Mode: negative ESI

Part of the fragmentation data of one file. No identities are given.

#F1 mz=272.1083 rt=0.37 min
(139.0324, 100)
(140.0358, 5)
(182.0751, 15)
(185.0763, 31)
(226.1028, 22)
(261.0762, 2)
(262.0795, 40)
(264.0764, 13)
(272.1083, 47)

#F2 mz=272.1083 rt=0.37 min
(61.0206, 45)
(92.0344, 19)
(96.9601, 9)
(102.0471, 23)
(105.0378, 37)
(123.0484, 100)
(202.0788, 32)
(226.1025, 17)

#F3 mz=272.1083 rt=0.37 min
(123.0485, 100)

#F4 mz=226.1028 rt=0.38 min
(61.0206, 100)
(92.0346, 25)
(102.0471, 32)
(105.0379, 43)
(123.0485, 67)
(159.0226, 30)
(202.0788, 35)

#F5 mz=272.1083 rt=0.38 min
(61.0206, 44)
(92.0345, 19)
(102.0471, 25)
(105.0378, 39)
(123.0484, 100)
(202.0788, 27)
(226.1025, 17)

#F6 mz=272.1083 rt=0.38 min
(123.0485, 100)

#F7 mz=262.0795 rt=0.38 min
(139.0324, 100)
(140.0357, 5)
(182.0751, 14)
(185.0762, 29)
(225.0993, 2)
(226.1028, 28)
(262.0795, 59)

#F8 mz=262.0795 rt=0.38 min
(123.0484, 14)
(202.0788, 29)
(262.0795, 100)

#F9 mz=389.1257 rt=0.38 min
(202.0788, 13)
(353.1490, 12)
(389.1258, 100)

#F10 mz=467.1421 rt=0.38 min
(112.9857, 100)
(202.0788, 8)
(353.1489, 4)
(421.1368, 5)

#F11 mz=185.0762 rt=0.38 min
(61.0206, 100)
(74.0239, 41)
(92.0344, 26)

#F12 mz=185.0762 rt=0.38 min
(61.0206, 100)
(74.0239, 44)

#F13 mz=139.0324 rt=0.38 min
(95.0165, 6)
(111.0246, 18)
(139.0326, 100)

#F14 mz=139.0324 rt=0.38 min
(95.0165, 19)
(111.0245, 20)
(139.0322, 100)

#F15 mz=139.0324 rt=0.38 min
(95.0165, 51)
(111.0245, 20)
(139.0324, 100)

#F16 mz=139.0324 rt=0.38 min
(95.0166, 84)
(111.0245, 20)
(139.0326, 100)

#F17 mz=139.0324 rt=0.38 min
(95.0166, 50)
(111.0245, 20)
(139.0326, 100)

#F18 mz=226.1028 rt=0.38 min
(61.0207, 100)
(74.0240, 17)
(102.0473, 22)
(105.0380, 19)
(123.0485, 17)
(159.0228, 23)
(202.0788, 27)

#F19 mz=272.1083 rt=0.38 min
(61.0206, 100)
(92.0344, 19)
(96.9601, 13)
(102.0470, 39)
(105.0378, 34)
(123.0484, 55)
(202.0788, 35)

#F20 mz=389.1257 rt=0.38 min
(202.0788, 55)
(353.1494, 49)
(389.1262, 100)

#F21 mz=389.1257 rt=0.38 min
(139.0324, 100)
(140.0357, 6)
(226.1028, 23)
(261.0762, 3)
(262.0795, 47)
(264.0766, 16)
(271.1049, 3)
(272.1083, 44)
(352.1453, 2)
(353.1489, 22)
(389.1257, 43)

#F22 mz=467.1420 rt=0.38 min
(139.0324, 46)
(140.0357, 3)
(185.0762, 13)
(226.1028, 10)
(262.0795, 22)
(264.0766, 7)
(272.1083, 20)
(353.1489, 10)
(388.1223, 3)
(389.1257, 20)
(391.1225, 7)
(398.1512, 13)
(399.1545, 100)
(400.1578, 2)
(401.1588, 3)
(416.1447, 13)
(467.1421, 27)

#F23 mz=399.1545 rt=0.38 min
(61.0206, 48)
(74.0239, 27)
(92.0344, 28)
(202.0788, 24)
(353.1490, 100)

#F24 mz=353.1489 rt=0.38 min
(61.0207, 100)
(74.0240, 55)
(89.0430, 9)
(92.0345, 53)
(105.0379, 25)
(118.0413, 18)
(123.0485, 20)
(149.0554, 6)
(167.0658, 6)
(185.0763, 22)
(202.0788, 8)
(353.1491, 41)

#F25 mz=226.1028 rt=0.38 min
(61.0206, 100)
(92.0345, 21)
(102.0472, 29)
(105.0379, 41)
(123.0485, 57)
(159.0226, 44)
(202.0788, 30)

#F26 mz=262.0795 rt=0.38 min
(123.0485, 17)
(202.0788, 42)
(262.0796, 100)

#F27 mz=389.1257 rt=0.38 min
(202.0788, 11)
(353.1491, 12)
(389.1258, 100)

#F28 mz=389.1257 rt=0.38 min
(389.1257, 100)

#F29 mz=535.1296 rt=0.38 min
(112.9857, 100)
(180.9731, 47)
(202.0788, 15)
(353.1491, 8)

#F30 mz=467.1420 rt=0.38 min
(112.9857, 100)
(202.0788, 9)
(353.1488, 4)
(421.1366, 5)

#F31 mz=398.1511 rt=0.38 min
(139.0324, 100)
(140.0358, 5)
(226.1028, 22)
(261.0762, 2)
(262.0795, 40)
(264.0764, 13)
(271.1050, 3)
(272.1083, 47)
(288.0948, 2)
(289.0985, 33)
(352.1455, 3)
(353.1489, 22)
(388.1226, 5)
(389.1257, 38)
(391.1225, 12)
(398.1511, 27)

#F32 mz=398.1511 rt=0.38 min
(61.0206, 11)
(74.0239, 8)
(92.0345, 16)
(105.0379, 8)
(123.0485, 8)
(185.0763, 9)
(202.0788, 10)
(352.1458, 100)
(353.1490, 49)
(398.1514, 23)

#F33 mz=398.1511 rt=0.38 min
(352.1452, 100)
(353.1485, 61)

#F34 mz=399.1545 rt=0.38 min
(61.0206, 10)
(74.0239, 6)
(92.0344, 15)
(105.0379, 6)
(118.0412, 4)
(123.0485, 6)
(167.0656, 2)
(185.0762, 9)
(202.0788, 7)
(353.1489, 100)
(399.1544, 21)

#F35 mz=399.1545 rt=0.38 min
(61.0206, 9)
(74.0239, 6)
(92.0345, 13)
(105.0379, 6)
(118.0411, 4)
(123.0485, 7)
(185.0765, 8)
(202.0788, 11)
(353.1491, 100)
(399.1547, 23)

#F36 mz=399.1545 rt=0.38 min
(92.0345, 14)
(353.1489, 100)
(399.1545, 24)

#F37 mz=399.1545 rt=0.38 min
(353.1488, 100)
(399.1547, 23)

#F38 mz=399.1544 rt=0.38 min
(61.0207, 11)
(74.0240, 6)
(92.0346, 15)
(105.0380, 6)
(118.0414, 4)
(123.0486, 7)
(185.0764, 9)
(202.0788, 2)
(353.1496, 100)
(399.1550, 22)

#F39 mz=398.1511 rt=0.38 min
(61.0206, 13)
(74.0239, 9)
(92.0345, 19)
(105.0379, 8)
(118.0412, 5)
(123.0484, 9)
(185.0762, 9)
(202.0788, 9)
(352.1457, 100)
(353.1489, 58)
(398.1512, 24)

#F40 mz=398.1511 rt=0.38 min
(352.1457, 100)
(353.1490, 59)
